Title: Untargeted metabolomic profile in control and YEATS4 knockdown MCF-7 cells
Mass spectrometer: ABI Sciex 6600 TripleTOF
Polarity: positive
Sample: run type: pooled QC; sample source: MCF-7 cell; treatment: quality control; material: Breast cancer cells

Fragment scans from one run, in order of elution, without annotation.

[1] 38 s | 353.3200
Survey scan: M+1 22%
67.0540: 48;
69.0714: 88;
83.0884: 100;
93.0756: 41;
95.0890: 91;
97.1031: 87;
109.1064: 36;
121.1043: 59;
135.1210: 43;
353.3156: 46

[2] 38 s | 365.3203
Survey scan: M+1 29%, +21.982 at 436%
55.0551: 57;
57.0341: 38;
67.0540: 70;
69.0702: 92;
81.0717: 100;
83.0897: 54;
95.0862: 99;
109.1035: 54;
121.1043: 26;
365.3164: 54

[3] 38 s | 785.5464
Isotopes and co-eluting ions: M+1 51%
285.2491: 15;
286.2492: 8;
293.2295: 2;
311.2737: 6;
312.2663: 2;
360.2786: 3;
385.2875: 6;
386.2895: 11;
475.3123: 3;
785.5426: 100

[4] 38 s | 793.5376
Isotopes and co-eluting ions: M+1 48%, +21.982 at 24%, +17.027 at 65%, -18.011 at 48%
311.2662: 100;
339.3008: 28;
340.3060: 23;
385.2875: 52;
621.5199: 3;
785.5386: 19;
793.5391: 27

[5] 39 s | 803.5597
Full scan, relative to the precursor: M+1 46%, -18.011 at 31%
293.2415: 7;
311.2464: 10;
339.3008: 100;
385.2875: 60;
475.3062: 4;
785.5505: 9;
803.5589: 42

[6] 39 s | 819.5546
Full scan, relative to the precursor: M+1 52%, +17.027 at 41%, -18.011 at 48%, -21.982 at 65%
311.2538: 9;
337.2872: 61;
339.3008: 79;
366.3217: 7;
383.2764: 5;
385.2848: 58;
647.5420: 11;
785.5505: 8;
803.5549: 48;
819.5491: 100

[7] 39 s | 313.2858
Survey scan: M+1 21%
43.0553: 45;
57.0702: 100;
67.0575: 16;
69.0726: 24;
71.0867: 68;
81.0679: 19;
83.0872: 30;
85.1028: 45;
95.0876: 35;
109.1035: 18

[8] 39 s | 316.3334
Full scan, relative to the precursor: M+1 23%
41.0396: 3;
43.0544: 10;
57.0723: 24;
70.0654: 19;
71.0867: 20;
81.0704: 3;
85.1028: 18;
88.0765: 29;
106.0918: 77;
316.3324: 100

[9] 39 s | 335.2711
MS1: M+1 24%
55.0530: 29;
57.0341: 44;
67.0540: 100;
69.0714: 38;
79.0559: 42;
81.0717: 89;
93.0702: 50;
95.0876: 91;
107.0857: 37;
121.1059: 27

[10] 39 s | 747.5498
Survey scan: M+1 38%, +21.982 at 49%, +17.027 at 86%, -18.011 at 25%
311.2663: 100;
313.2903: 3;
337.2795: 5;
339.3009: 86;
340.3087: 3;
575.5253: 5

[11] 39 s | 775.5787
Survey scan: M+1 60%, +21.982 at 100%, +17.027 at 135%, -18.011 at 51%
311.2687: 37;
339.3035: 100;
340.3035: 3;
385.2903: 18;
757.5158: 6

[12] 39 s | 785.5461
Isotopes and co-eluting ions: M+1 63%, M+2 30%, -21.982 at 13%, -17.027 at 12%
285.2491: 4;
286.2588: 3;
293.2343: 2;
311.2712: 6;
339.3035: 19;
385.2903: 4;
386.2896: 3;
475.2910: 2;
775.5032: 2;
785.5466: 100

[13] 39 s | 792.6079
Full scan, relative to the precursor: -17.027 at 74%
311.2737: 4;
339.3035: 100;
785.5505: 7

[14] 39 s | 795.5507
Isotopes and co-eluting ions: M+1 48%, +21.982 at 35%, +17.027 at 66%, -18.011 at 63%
311.2712: 13;
313.2878: 29;
339.3035: 100;
340.3009: 7;
359.2763: 5;
385.2876: 24;
387.3012: 8;
457.2597: 5;
459.2574: 5;
795.5477: 27

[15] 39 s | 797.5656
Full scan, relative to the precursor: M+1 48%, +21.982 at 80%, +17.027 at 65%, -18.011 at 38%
311.2737: 12;
313.2878: 29;
339.3035: 35;
361.2903: 19;
385.2903: 9;
387.3012: 10;
389.3117: 8;
459.2664: 50;
795.5437: 14;
797.5626: 100

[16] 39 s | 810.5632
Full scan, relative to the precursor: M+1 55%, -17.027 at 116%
311.2687: 100;
339.3009: 4;
385.2876: 54;
459.2604: 7;
797.5666: 10

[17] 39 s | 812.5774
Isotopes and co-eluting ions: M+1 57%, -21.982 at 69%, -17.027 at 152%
311.2663: 44;
312.2762: 16;
313.2828: 100;
339.3009: 18;
359.2710: 12;
385.2848: 80;
386.2896: 5;
387.3012: 18;
623.5187: 6;
759.5092: 5

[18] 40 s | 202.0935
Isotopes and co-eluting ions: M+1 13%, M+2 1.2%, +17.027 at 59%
115.0648: 12;
117.0573: 12;
130.0706: 18;
132.0511: 24;
142.0728: 24;
143.0762: 34;
144.0479: 24;
145.0566: 46;
158.0679: 12;
160.0815: 100

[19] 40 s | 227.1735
41.0387: 60;
43.0193: 100;
67.0529: 48;
69.0352: 90;
71.0511: 69;
95.0863: 64;
99.0474: 60;
109.1064: 60;
123.0858: 74;
151.1173: 60

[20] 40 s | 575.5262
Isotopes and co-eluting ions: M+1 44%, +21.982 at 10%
57.0702: 10;
69.0714: 6;
71.0879: 5;
88.0765: 10;
95.0876: 5;
106.0889: 20;
135.1194: 5;
237.2307: 7;
288.3026: 48;
575.5320: 100

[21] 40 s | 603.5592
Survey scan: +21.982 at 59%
81.0742: 3;
83.0859: 6;
95.0876: 7;
97.1045: 3;
109.1020: 3;
123.1248: 4;
135.1227: 6;
265.2633: 7;
575.5186: 21;
603.5554: 100

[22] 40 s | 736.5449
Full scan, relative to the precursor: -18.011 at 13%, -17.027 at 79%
283.2351: 7;
285.2538: 3;
311.2712: 100;
337.2873: 3;
339.3035: 9;
547.5037: 4;
603.5658: 13;
736.5437: 11

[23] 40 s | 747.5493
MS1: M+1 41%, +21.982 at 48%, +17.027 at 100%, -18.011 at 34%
311.2687: 100;
313.2853: 6;
337.2847: 6;
339.3035: 91;
575.5219: 6;
711.5258: 4

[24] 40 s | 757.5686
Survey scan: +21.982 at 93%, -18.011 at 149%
155.0154: 3;
311.2737: 22;
339.3035: 100;
340.3112: 3;
447.2626: 4;
739.5522: 9

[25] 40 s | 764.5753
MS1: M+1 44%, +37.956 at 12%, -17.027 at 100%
311.2712: 100;
313.2853: 4;
337.2795: 6;
339.3035: 98;
575.5286: 7;
757.5120: 10

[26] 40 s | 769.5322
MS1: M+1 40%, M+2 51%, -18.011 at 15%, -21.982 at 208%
285.2538: 3;
311.2737: 23;
313.2903: 3;
339.3035: 25;
361.2877: 5;
431.2343: 46;
459.2664: 33;
597.5147: 5;
751.5361: 3;
769.5229: 100

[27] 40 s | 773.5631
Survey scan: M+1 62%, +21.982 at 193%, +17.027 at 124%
311.2762: 8;
312.2762: 6;
313.2903: 10;
337.2847: 100;
339.3009: 98;
365.3164: 8;
431.2343: 10;
459.2664: 8;
601.5374: 16;
769.5385: 46

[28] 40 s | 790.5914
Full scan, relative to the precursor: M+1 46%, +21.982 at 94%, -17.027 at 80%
308.3054: 11;
311.2737: 8;
337.2873: 97;
339.2983: 100;
354.2964: 18;
363.3073: 4;
365.3271: 9;
601.5339: 6;
773.5632: 5;
790.5807: 9

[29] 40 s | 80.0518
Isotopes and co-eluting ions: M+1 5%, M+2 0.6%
51.0243: 2;
53.0416: 26;
78.0371: 6;
80.0525: 100

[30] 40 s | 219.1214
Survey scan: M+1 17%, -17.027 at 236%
80.0525: 22;
117.0589: 8;
130.0723: 6;
132.0835: 34;
142.0662: 8;
143.0730: 16;
145.0567: 11;
159.0945: 16;
160.0816: 100;
170.0638: 15
